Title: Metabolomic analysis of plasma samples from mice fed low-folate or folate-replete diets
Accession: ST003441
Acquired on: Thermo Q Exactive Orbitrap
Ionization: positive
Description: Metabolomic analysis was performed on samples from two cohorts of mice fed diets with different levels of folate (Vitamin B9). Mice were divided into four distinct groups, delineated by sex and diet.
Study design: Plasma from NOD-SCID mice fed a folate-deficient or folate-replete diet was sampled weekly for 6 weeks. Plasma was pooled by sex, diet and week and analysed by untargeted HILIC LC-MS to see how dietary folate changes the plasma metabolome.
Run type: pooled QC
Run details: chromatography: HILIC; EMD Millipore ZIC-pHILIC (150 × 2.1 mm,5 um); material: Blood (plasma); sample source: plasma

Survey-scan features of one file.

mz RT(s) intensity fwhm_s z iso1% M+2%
158.081 1047 5.9e4 27 - - -
135.107 1049 1.4e5 65 - - -
163.133 1049 1.3e5 481 - - -
438.841 1050 1.2e5 57 - - -
135.096 1050 1.2e5 22 - - -
420.332 1050 7.2e4 29 - - -
446.168 1050 7.1e4 27 - - -
126.074 1050 6.1e4 15 - - -
169.134 1050 6.0e4 7 - - -
109.076 1050 5.9e4 40 - - -
236.081 1051 8.2e4 68 - - -
116.115 1052 6.9e4 15 - - -
172.097 1052 6.0e4 7 - - -
155.107 1053 3.3e5 204 - - -
212.178 1053 1.2e5 27 - - -
203.053 1053 6.3e4 39 - - -
91.075 1053 5.8e4 21 - - -
212.087 1055 2.8e5 17 - - -
252.049 1055 2.6e5 129 - - -
274.944 1055 1.1e5 103 - - -
164.930 1055 9.6e4 68 - - -
202.069 1055 9.0e4 64 - - -
212.112 1055 7.5e4 44 - - -
99.055 1055 7.3e4 71 - - -
220.182 1055 6.7e4 28 - - -
120.024 1055 6.6e4 16 - - -
98.060 1055 5.7e4 12 - - -
406.202 1056 1.3e5 96 - - -
422.867 1056 7.6e4 65 - - -
96.064 1056 6.3e4 22 - - -
186.944 1057 2.2e5 50 - - -
296.926 1057 1.2e5 46 - - -
80.049 1057 7.2e4 114 - - -
335.158 1058 8.5e4 22 - - -
178.123 1058 8.4e4 51 - - -
803.289 1058 8.1e4 7 - - -
202.922 1059 2.9e5 47 - - -
251.047 1059 7.3e4 15 - - -
135.096 1061 1.1e5 24 - - -
202.934 1061 9.3e4 33 - - -
